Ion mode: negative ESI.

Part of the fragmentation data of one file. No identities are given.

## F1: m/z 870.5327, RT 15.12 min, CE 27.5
msms = [
    (61.9883, 100),
    (78.9592, 3),
    (87.0089, 3),
    (146.9663, 3),
    (283.2648, 5)
]

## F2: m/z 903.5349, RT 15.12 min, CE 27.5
msms = [
    (98.3325, 85),
    (283.2643, 100)
]

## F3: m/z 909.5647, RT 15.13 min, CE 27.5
msms = [
    (75.0087, 100),
    (146.9658, 28),
    (283.2645, 38)
]

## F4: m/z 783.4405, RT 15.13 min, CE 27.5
msms = [
    (61.9883, 100),
    (78.9590, 3),
    (283.2644, 5),
    (284.2687, 2)
]

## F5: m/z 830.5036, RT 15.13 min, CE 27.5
msms = [
    (61.9883, 100),
    (72.9930, 2),
    (146.9663, 2),
    (283.2647, 4)
]

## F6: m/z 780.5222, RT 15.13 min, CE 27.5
msms = [
    (61.9883, 100),
    (78.9590, 25),
    (122.9854, 11),
    (146.9661, 6),
    (152.9958, 18),
    (255.2328, 23),
    (256.2365, 14),
    (281.2487, 20),
    (282.2520, 17),
    (283.2641, 57)
]

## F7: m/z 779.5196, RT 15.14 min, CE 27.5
msms = [
    (61.9883, 100),
    (78.9590, 14),
    (122.9853, 10),
    (129.9759, 4),
    (152.9958, 12),
    (255.2328, 82),
    (256.2361, 40),
    (281.2487, 26),
    (283.2642, 19),
    (297.2441, 4)
]

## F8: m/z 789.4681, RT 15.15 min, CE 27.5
msms = [
    (61.9883, 100),
    (78.9590, 4),
    (152.9953, 3),
    (283.2654, 9)
]

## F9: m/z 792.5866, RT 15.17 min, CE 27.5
msms = [
    (61.9883, 100),
    (78.9591, 6),
    (255.2329, 16),
    (269.2128, 2),
    (283.2659, 9),
    (284.2697, 8),
    (285.2712, 2),
    (303.2334, 3),
    (309.2801, 3),
    (327.2337, 2),
    (328.2363, 3),
    (329.2398, 2)
]

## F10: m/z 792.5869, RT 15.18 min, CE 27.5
msms = [
    (61.9883, 100),
    (78.9591, 11),
    (140.0118, 3),
    (152.9952, 4),
    (161.0966, 2),
    (196.0382, 3),
    (255.2328, 5),
    (281.2477, 2),
    (283.2661, 17),
    (284.2411, 2),
    (284.2699, 12),
    (285.2700, 4),
    (327.2328, 3),
    (328.2364, 5),
    (329.2381, 3)
]

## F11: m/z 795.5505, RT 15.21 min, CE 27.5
msms = [
    (61.9883, 100),
    (255.2326, 3)
]

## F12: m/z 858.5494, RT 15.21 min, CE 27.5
msms = [
    (61.9883, 100),
    (78.9590, 5),
    (283.2657, 8)
]

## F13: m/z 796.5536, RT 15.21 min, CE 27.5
msms = [
    (61.9883, 100),
    (78.9590, 5),
    (122.9853, 3),
    (152.9958, 4),
    (283.2643, 9),
    (284.2678, 2)
]

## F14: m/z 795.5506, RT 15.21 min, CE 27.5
msms = [
    (61.9883, 100),
    (255.2339, 2)
]

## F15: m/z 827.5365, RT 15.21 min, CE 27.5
msms = [
    (61.9883, 100),
    (78.9590, 4),
    (146.9662, 2),
    (255.2329, 2)
]

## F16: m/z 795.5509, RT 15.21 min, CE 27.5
msms = [
    (61.9883, 100)
]

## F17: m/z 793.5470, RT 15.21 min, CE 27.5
msms = [
    (59.9852, 13),
    (61.9883, 100),
    (78.9590, 14),
    (122.9850, 2),
    (125.0009, 2),
    (152.9956, 4),
    (253.2165, 3),
    (255.2328, 44),
    (256.2359, 6),
    (281.2482, 4),
    (303.2320, 2),
    (309.2809, 2)
]

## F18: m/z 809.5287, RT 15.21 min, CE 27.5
msms = [
    (61.9883, 100),
    (75.0087, 11),
    (78.9591, 6),
    (152.9957, 5),
    (255.2329, 7),
    (269.2129, 3),
    (283.2640, 7)
]

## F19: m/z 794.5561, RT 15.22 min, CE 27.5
msms = [
    (59.9851, 3),
    (61.9883, 100),
    (78.9590, 8),
    (125.0010, 5),
    (152.9958, 3),
    (255.2328, 29),
    (256.2359, 4),
    (281.2486, 3),
    (283.2639, 9),
    (303.2319, 6),
    (419.2568, 3)
]

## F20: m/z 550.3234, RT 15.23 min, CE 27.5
msms = [
    (61.9883, 100),
    (78.9592, 11),
    (152.9954, 10),
    (171.1028, 10),
    (199.1336, 12),
    (256.2364, 9)
]

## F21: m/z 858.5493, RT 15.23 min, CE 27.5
msms = [
    (61.9883, 100),
    (78.9590, 5),
    (98.3335, 6),
    (283.2635, 6)
]

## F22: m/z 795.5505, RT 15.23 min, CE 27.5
msms = [
    (61.9883, 100),
    (255.2330, 2)
]

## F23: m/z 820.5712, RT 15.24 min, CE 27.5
msms = [
    (61.9883, 100),
    (78.9591, 2),
    (87.0088, 13),
    (255.2329, 6),
    (281.2487, 6)
]

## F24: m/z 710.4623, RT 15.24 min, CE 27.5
msms = [
    (61.9883, 100),
    (75.0088, 2),
    (78.9590, 10),
    (122.9857, 2),
    (152.9958, 11),
    (255.2328, 30),
    (283.2646, 4),
    (391.2260, 4)
]

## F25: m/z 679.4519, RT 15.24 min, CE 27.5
msms = [
    (61.9883, 16),
    (78.9590, 100),
    (96.9695, 12),
    (111.0816, 7),
    (122.9853, 11),
    (152.9958, 46),
    (215.0919, 6),
    (255.2329, 47),
    (256.2361, 25),
    (269.2121, 19),
    (270.2158, 6),
    (283.2644, 14),
    (284.2673, 11)
]

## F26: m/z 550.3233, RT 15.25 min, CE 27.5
msms = [
    (61.9883, 100),
    (78.9589, 6),
    (152.9957, 8),
    (171.1026, 7),
    (199.1336, 6)
]

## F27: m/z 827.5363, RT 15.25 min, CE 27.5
msms = [
    (61.9883, 100),
    (78.9590, 2)
]

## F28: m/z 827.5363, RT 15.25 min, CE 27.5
msms = [
    (61.9883, 100),
    (78.9591, 2),
    (255.2326, 2)
]

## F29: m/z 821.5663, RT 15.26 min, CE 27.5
msms = [
    (61.9883, 100)
]

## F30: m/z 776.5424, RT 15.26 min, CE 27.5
msms = [
    (61.9883, 50),
    (78.9590, 37),
    (122.9851, 5),
    (125.0009, 21),
    (152.9957, 11),
    (168.0429, 6),
    (179.0112, 7),
    (189.1282, 5),
    (255.2328, 100),
    (256.2360, 7),
    (281.2486, 39),
    (283.2639, 9),
    (419.2566, 14)
]
